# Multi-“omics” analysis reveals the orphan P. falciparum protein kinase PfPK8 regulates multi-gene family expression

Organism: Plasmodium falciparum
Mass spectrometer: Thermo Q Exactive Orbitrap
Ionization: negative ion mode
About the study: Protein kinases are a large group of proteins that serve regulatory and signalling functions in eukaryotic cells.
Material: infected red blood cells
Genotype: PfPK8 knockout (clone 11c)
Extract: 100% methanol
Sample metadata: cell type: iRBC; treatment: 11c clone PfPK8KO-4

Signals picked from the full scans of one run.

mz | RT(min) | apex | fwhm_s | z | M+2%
96.978 | 15.80 | 2.9e5 | 4 | - | -
954.977 | 15.80 | 2.8e5 | 8 | 1 | -
618.004 | 15.80 | 2.8e5 | 9 | - | -
857.000 | 15.80 | 2.7e5 | 8 | 1 | -
140.026 | 15.80 | 2.6e5 | 5 | - | -
743.447 | 15.80 | 2.3e5 | 7 | - | -
1052.953 | 15.80 | 2.2e5 | 8 | - | -
112.977 | 15.80 | 2.0e5 | 14 | - | -
862.948 | 15.80 | 1.5e5 | 8 | - | -
194.970 | 15.80 | 1.3e5 | 5 | - | -
694.459 | 15.80 | 1.2e5 | 8 | - | -
133.004 | 15.80 | 1.1e5 | 5 | - | -
982.445 | 15.80 | 1.0e5 | 7 | - | -
764.969 | 15.80 | 9.7e4 | 8 | - | -
884.466 | 15.80 | 9.7e4 | 4 | - | -
1031.433 | 15.80 | 9.4e4 | 7 | - | -
1095.995 | 15.80 | 8.7e4 | 7 | - | -
1129.409 | 15.80 | 8.0e4 | 6 | - | -
237.963 | 15.80 | 7.7e4 | 6 | - | -
176.920 | 15.80 | 7.6e4 | 7 | - | -
835.478 | 15.80 | 7.6e4 | 6 | - | -
1080.418 | 15.80 | 7.3e4 | 6 | - | -
1101.940 | 15.80 | 5.9e4 | 4 | - | -
311.169 | 15.80 | 5.8e4 | 292 | - | -
237.999 | 15.80 | 5.8e4 | 10 | - | -
853.403 | 15.80 | 5.8e4 | 6 | - | -
176.957 | 15.80 | 5.4e4 | 4 | - | -
623.951 | 15.80 | 5.3e4 | 3 | - | -
782.890 | 15.80 | 4.8e4 | 8 | - | -
379.008 | 15.82 | 2.8e5 | 10 | - | -
759.023 | 15.82 | 1.9e5 | 7 | - | -
792.436 | 15.82 | 1.7e5 | 9 | - | -
540.206 | 15.82 | 1.7e5 | 13 | 1 | -
238.993 | 15.82 | 1.3e5 | 12 | - | -
168.991 | 15.82 | 1.1e5 | 10 | - | -
386.016 | 15.82 | 1.1e5 | 13 | - | -
139.993 | 15.82 | 1.0e5 | 5 | - | -
998.020 | 15.82 | 9.6e4 | 7 | - | -
119.050 | 15.82 | 7.1e4 | 328 | - | -
781.906 | 15.82 | 7.1e4 | 8 | - | -
852.415 | 15.82 | 7.0e4 | 5 | - | -
661.047 | 15.82 | 6.9e4 | 7 | - | -
900.043 | 15.82 | 6.3e4 | 7 | - | -
1031.893 | 15.82 | 5.6e4 | 10 | - | -
238.021 | 15.82 | 5.3e4 | 5 | - | -
754.439 | 15.82 | 5.2e4 | 6 | - | -
266.968 | 15.82 | 4.7e4 | 10 | - | -
520.026 | 15.83 | 9.3e4 | 7 | - | -
835.938 | 15.83 | 9.2e4 | 10 | - | -
732.919 | 15.83 | 6.6e4 | 8 | - | -
922.923 | 15.83 | 6.2e4 | 6 | - | -
976.957 | 15.83 | 5.5e4 | 10 | - | -
444.102 | 15.85 | 2.2e5 | 11 | 1 | -
596.943 | 15.85 | 9.6e4 | 11 | - | -
498.966 | 15.85 | 8.7e4 | 8 | - | -
933.913 | 15.85 | 7.8e4 | 11 | - | -
400.990 | 15.85 | 6.5e4 | 11 | - | -
377.922 | 15.85 | 5.8e4 | 13 | - | -
373.920 | 15.85 | 5.5e4 | 10 | - | -
170.022 | 15.85 | 4.8e4 | 10 | - | -
297.955 | 15.85 | 4.8e4 | 12 | - | -
803.427 | 15.85 | 4.8e4 | 9 | - | -
357.948 | 15.86 | 1.9e5 | 17 | - | -
694.919 | 15.86 | 1.6e5 | 15 | - | -
792.894 | 15.86 | 1.1e5 | 14 | 1 | -
890.872 | 15.86 | 7.0e4 | 17 | - | -
737.962 | 15.86 | 7.0e4 | 9 | - | -
172.559 | 15.86 | 6.7e4 | 7 | - | -
303.013 | 15.86 | 5.0e4 | 7 | - | -
471.896 | 15.86 | 5.0e4 | 11 | - | -
455.925 | 15.88 | 1.6e5 | 15 | - | -
140.023 | 15.88 | 1.2e5 | 9 | - | -
334.126 | 15.88 | 1.1e5 | 12 | 1 | -
339.179 | 15.88 | 8.8e4 | 19 | - | -
432.102 | 15.88 | 5.5e4 | 9 | - | -
161.994 | 15.88 | 5.2e4 | 12 | - | -
259.970 | 15.90 | 1.8e5 | 17 | - | -
328.115 | 15.90 | 1.2e5 | 12 | - | -
360.117 | 15.90 | 1.0e5 | 11 | - | -
651.878 | 15.91 | 1.3e5 | 12 | - | -
194.965 | 15.93 | 1.1e5 | 9 | - | -
198.918 | 15.93 | 8.9e4 | 61 | - | -
749.854 | 15.93 | 8.7e4 | 12 | - | -
252.039 | 15.93 | 8.6e4 | 64 | - | -
330.880 | 15.93 | 6.3e4 | 16 | - | -
367.064 | 15.93 | 4.9e4 | 10 | - | -
254.913 | 15.95 | 2.6e5 | 31 | - | -
663.027 | 15.95 | 2.2e5 | 9 | 1 | -
96.964 | 15.95 | 1.5e5 | 7 | - | -
472.169 | 15.95 | 1.3e5 | 17 | - | -
112.994 | 15.95 | 1.2e5 | 17 | - | -
553.901 | 15.95 | 1.0e5 | 17 | - | -
232.903 | 15.95 | 7.4e4 | 62 | - | -
565.142 | 15.95 | 7.2e4 | 13 | - | -
510.858 | 15.97 | 1.2e5 | 13 | - | -
761.005 | 15.97 | 6.9e4 | 7 | - | -
308.058 | 15.97 | 6.3e4 | 64 | - | -
608.835 | 15.97 | 4.7e4 | 10 | - | -
282.020 | 16.00 | 3.0e5 | 11 | - | -
174.947 | 16.00 | 1.4e5 | 71 | - | -
